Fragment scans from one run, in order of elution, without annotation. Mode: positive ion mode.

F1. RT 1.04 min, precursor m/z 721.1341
[100.115, 213]
[133.106, 108]
[203.058, 138]
[269.120, 135]
[373.059, 97]
[392.908, 118]
[407.438, 145]
[414.018, 138]
[432.203, 129]
[434.744, 106]
[454.250, 90]
[460.149, 142]
[467.078, 190]
[495.203, 178]
[512.254, 127]
[518.292, 136]
[523.883, 88]
[529.237, 93]
[578.551, 151]
[597.490, 122]
[622.027, 999]
[702.943, 97]

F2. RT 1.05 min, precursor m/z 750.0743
[129.053, 999]
[129.102, 309]
[133.089, 132]
[175.072, 125]
[187.100, 125]
[215.094, 119]
[302.090, 122]
[328.216, 137]
[432.164, 125]
[477.793, 125]
[512.032, 132]
[568.040, 117]
[602.013, 122]
[622.036, 170]
[639.967, 126]
[646.040, 116]
[660.028, 132]
[690.375, 123]
[705.983, 192]
[706.988, 122]
[710.818, 129]
[729.055, 155]

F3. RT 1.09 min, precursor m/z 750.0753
[127.071, 76]
[129.055, 999]
[129.081, 143]
[129.100, 83]
[130.054, 82]
[237.013, 82]
[290.949, 75]
[320.088, 74]
[338.890, 80]
[362.951, 68]
[367.020, 110]
[384.014, 75]
[448.228, 67]
[458.999, 95]
[492.923, 66]
[509.910, 68]
[622.022, 99]
[644.007, 144]
[646.003, 66]
[646.037, 65]
[705.982, 189]
[706.994, 80]

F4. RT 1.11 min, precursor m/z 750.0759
[127.094, 138]
[129.053, 999]
[130.063, 117]
[137.096, 73]
[196.997, 72]
[307.130, 93]
[392.050, 95]
[433.280, 79]
[489.909, 89]
[492.291, 100]
[508.122, 175]
[522.813, 79]
[539.053, 101]
[540.120, 75]
[540.476, 102]
[549.995, 115]
[582.016, 171]
[590.213, 82]
[690.899, 91]
[691.034, 73]
[705.991, 246]
[707.975, 122]

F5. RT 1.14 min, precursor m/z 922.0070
[301.123, 58]
[301.154, 82]
[405.139, 71]
[408.843, 69]
[408.936, 107]
[420.900, 120]
[442.901, 99]
[452.866, 98]
[494.913, 215]
[502.922, 136]
[510.919, 110]
[544.255, 80]
[594.978, 80]
[626.818, 60]
[630.831, 69]
[634.147, 62]
[646.157, 85]
[648.718, 65]
[663.137, 123]
[686.157, 73]
[918.185, 115]
[922.003, 999]

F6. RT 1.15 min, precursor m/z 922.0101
[129.052, 117]
[159.060, 80]
[390.844, 101]
[404.113, 123]
[426.061, 69]
[474.893, 64]
[479.986, 57]
[518.844, 75]
[539.677, 71]
[567.031, 52]
[591.111, 80]
[615.054, 59]
[655.801, 47]
[655.959, 79]
[677.985, 73]
[729.113, 81]
[744.870, 51]
[776.866, 56]
[796.734, 76]
[804.087, 99]
[922.012, 999]

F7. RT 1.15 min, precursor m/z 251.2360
[116.079, 97]
[121.030, 999]
[122.010, 58]
[131.957, 107]
[159.190, 29]
[185.875, 61]
[196.097, 70]
[204.005, 89]
[209.076, 53]
[215.093, 64]
[245.147, 62]
[251.236, 180]

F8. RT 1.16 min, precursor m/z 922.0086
[150.056, 115]
[157.079, 129]
[247.950, 41]
[256.909, 96]
[500.022, 103]
[572.126, 78]
[584.264, 90]
[610.329, 81]
[617.847, 45]
[629.021, 82]
[632.851, 53]
[721.609, 60]
[744.958, 77]
[777.927, 49]
[890.123, 45]
[921.999, 999]

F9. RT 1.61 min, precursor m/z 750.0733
[129.052, 999]
[130.159, 110]
[131.010, 91]
[131.162, 135]
[132.903, 98]
[145.016, 112]
[187.073, 86]
[215.139, 82]
[251.085, 103]
[300.057, 90]
[356.950, 91]
[553.990, 102]
[622.035, 257]
[633.125, 91]
[645.012, 110]
[645.044, 90]
[677.918, 90]
[693.935, 83]
[695.962, 121]
[699.016, 88]
[705.974, 407]
[706.030, 98]

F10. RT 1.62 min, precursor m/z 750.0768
[128.922, 105]
[129.054, 999]
[129.085, 124]
[130.059, 104]
[150.977, 90]
[330.877, 67]
[386.897, 75]
[389.940, 94]
[395.942, 152]
[446.774, 111]
[456.881, 129]
[513.097, 68]
[519.969, 73]
[580.048, 69]
[588.081, 66]
[602.047, 98]
[622.034, 111]
[644.010, 267]
[645.004, 77]
[693.911, 64]
[705.975, 443]
[706.997, 98]

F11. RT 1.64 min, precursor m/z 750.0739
[129.053, 999]
[129.103, 63]
[129.119, 72]
[130.162, 53]
[131.054, 58]
[131.162, 44]
[283.098, 77]
[354.881, 47]
[362.859, 54]
[375.110, 39]
[410.826, 48]
[419.115, 35]
[437.828, 37]
[497.998, 34]
[534.904, 37]
[602.022, 158]
[622.044, 125]
[643.994, 104]
[677.195, 52]
[705.968, 138]
[708.228, 43]
[713.957, 45]

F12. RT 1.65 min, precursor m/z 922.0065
[240.091, 88]
[266.134, 118]
[360.973, 181]
[413.837, 77]
[454.290, 157]
[489.005, 101]
[522.886, 141]
[523.790, 70]
[590.770, 121]
[603.965, 78]
[605.152, 134]
[622.038, 82]
[643.990, 99]
[646.026, 80]
[659.376, 120]
[695.951, 97]
[700.853, 155]
[705.946, 78]
[726.092, 158]
[789.985, 96]
[855.098, 90]
[921.999, 999]

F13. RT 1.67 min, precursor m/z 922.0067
[279.856, 75]
[303.116, 88]
[322.080, 93]
[375.221, 75]
[390.465, 43]
[426.970, 109]
[534.928, 106]
[549.838, 63]
[552.790, 125]
[564.044, 54]
[601.404, 59]
[644.016, 46]
[653.782, 54]
[677.956, 57]
[688.875, 51]
[697.942, 78]
[726.043, 145]
[741.018, 160]
[778.991, 50]
[856.771, 53]
[918.227, 100]
[922.005, 999]

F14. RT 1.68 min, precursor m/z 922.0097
[195.039, 115]
[255.126, 79]
[462.008, 67]
[498.137, 64]
[510.932, 79]
[514.999, 52]
[545.862, 59]
[597.058, 82]
[622.053, 106]
[673.044, 109]
[777.936, 63]
[789.989, 119]
[814.239, 67]
[922.012, 999]

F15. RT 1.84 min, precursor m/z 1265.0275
[226.147, 158]
[261.182, 115]
[401.056, 91]
[437.179, 122]
[541.049, 72]
[644.012, 999]
[645.016, 199]
[815.743, 76]
[1006.149, 76]
[1011.004, 88]
[1052.520, 77]
[1072.744, 57]
[1081.315, 50]
[1095.957, 60]

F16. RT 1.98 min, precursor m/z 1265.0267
[302.198, 63]
[464.941, 90]
[568.135, 85]
[641.714, 113]
[644.013, 999]
[644.089, 98]
[644.854, 115]
[644.894, 135]
[645.007, 206]
[645.728, 82]
[646.627, 61]
[649.149, 82]
[755.728, 76]
[774.646, 63]
[903.771, 88]
[920.675, 101]
[971.007, 91]
[990.579, 66]
[1060.666, 117]
[1078.869, 74]
[1094.540, 98]
[1221.991, 79]

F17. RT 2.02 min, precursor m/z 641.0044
[275.015, 630]
[287.925, 446]
[302.014, 645]
[414.831, 446]
[415.967, 407]
[436.799, 446]
[446.048, 492]
[455.246, 384]
[473.187, 515]
[483.132, 254]
[496.009, 353]
[536.982, 630]
[598.060, 400]
[602.032, 999]
[622.034, 330]

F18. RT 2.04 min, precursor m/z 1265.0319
[133.983, 65]
[147.006, 146]
[217.050, 128]
[310.762, 75]
[355.788, 126]
[508.718, 172]
[520.799, 225]
[644.008, 999]
[644.607, 60]
[645.001, 156]
[646.023, 53]
[646.724, 90]
[662.901, 49]
[707.956, 75]
[830.821, 123]
[922.747, 93]
[964.730, 60]
[974.630, 91]
[995.910, 91]
[1114.590, 68]
[1244.203, 100]

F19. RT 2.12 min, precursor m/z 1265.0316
[148.964, 110]
[274.883, 85]
[277.059, 114]
[431.796, 90]
[504.869, 49]
[632.080, 90]
[643.573, 148]
[643.926, 107]
[644.006, 999]
[644.996, 254]
[648.932, 52]
[652.485, 84]
[736.836, 74]
[900.731, 80]
[906.630, 52]
[926.124, 90]
[972.928, 104]
[1057.049, 63]
[1124.785, 65]
[1129.070, 120]
[1143.641, 60]
[1260.970, 68]

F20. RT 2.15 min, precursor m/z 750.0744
[129.052, 999]
[130.057, 83]
[140.072, 65]
[266.937, 72]
[331.955, 68]
[356.866, 120]
[361.178, 68]
[362.927, 69]
[378.911, 51]
[432.931, 58]
[442.946, 79]
[457.926, 68]
[523.960, 51]
[562.019, 78]
[572.983, 68]
[622.027, 125]
[644.001, 131]
[705.975, 176]
[706.049, 65]
[706.978, 65]
[712.852, 77]
[713.996, 54]

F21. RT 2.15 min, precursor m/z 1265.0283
[140.031, 123]
[524.900, 105]
[633.873, 67]
[644.006, 999]
[645.004, 140]
[648.814, 81]
[657.595, 88]
[669.196, 65]
[842.783, 56]
[920.688, 88]
[968.146, 69]
[1041.276, 107]
[1162.415, 83]
[1260.614, 48]

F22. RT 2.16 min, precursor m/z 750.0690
[129.053, 999]
[130.051, 63]
[130.155, 123]
[304.032, 57]
[320.919, 48]
[325.212, 53]
[376.863, 61]
[446.831, 60]
[484.910, 47]
[548.186, 44]
[595.982, 66]
[603.049, 54]
[623.009, 48]
[623.946, 52]
[643.989, 92]
[644.992, 54]
[675.970, 69]
[685.995, 73]
[695.969, 44]
[697.948, 44]
[705.979, 205]
[706.993, 86]

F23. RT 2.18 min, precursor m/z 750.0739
[129.052, 999]
[130.056, 144]
[335.064, 89]
[396.031, 133]
[427.009, 80]
[435.072, 95]
[474.885, 84]
[509.932, 96]
[518.967, 107]
[568.088, 121]
[569.138, 119]
[583.959, 118]
[596.856, 104]
[601.953, 98]
[602.006, 112]
[621.995, 109]
[622.026, 135]
[623.035, 107]
[643.992, 122]
[677.917, 96]
[705.979, 216]
[713.982, 125]

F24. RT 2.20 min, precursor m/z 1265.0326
[129.057, 180]
[176.041, 150]
[344.737, 136]
[476.723, 59]
[542.814, 106]
[570.754, 122]
[581.863, 167]
[587.906, 54]
[644.019, 999]
[645.013, 507]
[646.053, 59]
[698.773, 70]
[1037.560, 159]
[1048.650, 80]
[1112.952, 75]
[1221.991, 103]

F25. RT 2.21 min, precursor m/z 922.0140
[203.068, 179]
[242.863, 82]
[285.030, 152]
[303.121, 152]
[305.106, 142]
[436.823, 86]
[452.873, 105]
[475.051, 84]
[492.985, 173]
[498.143, 93]
[588.864, 117]
[625.099, 89]
[643.998, 84]
[646.006, 87]
[652.859, 95]
[677.983, 157]
[727.842, 82]
[752.958, 120]
[777.009, 101]
[884.910, 86]
[918.969, 138]
[922.003, 999]

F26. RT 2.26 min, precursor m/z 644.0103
[210.107, 87]
[213.034, 113]
[259.179, 126]
[268.885, 194]
[288.927, 159]
[289.949, 105]
[318.866, 89]
[325.008, 102]
[331.884, 103]
[365.038, 153]
[382.801, 102]
[392.106, 105]
[402.839, 111]
[403.032, 205]
[424.854, 74]
[458.186, 54]
[517.201, 135]
[532.622, 109]
[599.946, 179]
[602.026, 175]
[644.011, 999]

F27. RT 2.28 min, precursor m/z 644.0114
[146.001, 100]
[183.105, 88]
[190.021, 128]
[226.072, 70]
[248.042, 128]
[316.935, 101]
[380.983, 86]
[387.216, 74]
[404.995, 115]
[431.926, 64]
[491.859, 59]
[519.016, 100]
[542.001, 70]
[558.015, 181]
[582.030, 52]
[599.949, 52]
[601.899, 89]
[601.998, 69]
[619.993, 116]
[644.018, 999]

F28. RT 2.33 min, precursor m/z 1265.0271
[158.958, 124]
[164.911, 105]
[382.032, 129]
[442.906, 93]
[501.250, 65]
[544.794, 125]
[602.939, 139]
[617.024, 82]
[643.908, 101]
[644.016, 999]
[644.197, 79]
[645.031, 155]
[693.411, 63]
[717.779, 62]
[943.771, 62]
[1001.512, 94]
[1016.909, 60]
[1017.773, 62]
[1022.144, 51]
[1025.039, 115]
[1060.254, 96]
[1148.580, 71]

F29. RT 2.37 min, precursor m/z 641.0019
[202.980, 440]
[204.055, 390]
[221.117, 350]
[253.216, 230]
[288.894, 285]
[289.941, 440]
[306.919, 295]
[346.035, 385]
[350.825, 165]
[393.068, 375]
[400.914, 375]
[434.912, 300]
[448.230, 310]
[469.879, 415]
[482.811, 385]
[512.819, 240]
[582.006, 390]
[602.035, 999]
[604.012, 135]
[638.987, 245]

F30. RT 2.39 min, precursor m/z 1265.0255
[211.034, 79]
[279.187, 52]
[381.814, 129]
[643.279, 91]
[643.913, 141]
[644.006, 999]
[644.092, 144]
[645.024, 166]
[646.031, 133]
[692.901, 54]
[772.823, 81]
[790.700, 97]
[822.809, 131]
[874.818, 69]
[960.743, 57]
[998.754, 87]
[1031.662, 54]
[1046.770, 101]
[1150.280, 99]
[1164.559, 50]
[1206.765, 136]
[1216.188, 77]

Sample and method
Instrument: maXis
Study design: Fungus garden extracts from Trachymyrmex septentrionalis ant colonies were profiled by LC-MS/MS to test an ion identity networking workflow. The design is observational across colonies, with methanol blanks and a standard mix.
Method: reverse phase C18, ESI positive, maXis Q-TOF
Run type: blank
Study: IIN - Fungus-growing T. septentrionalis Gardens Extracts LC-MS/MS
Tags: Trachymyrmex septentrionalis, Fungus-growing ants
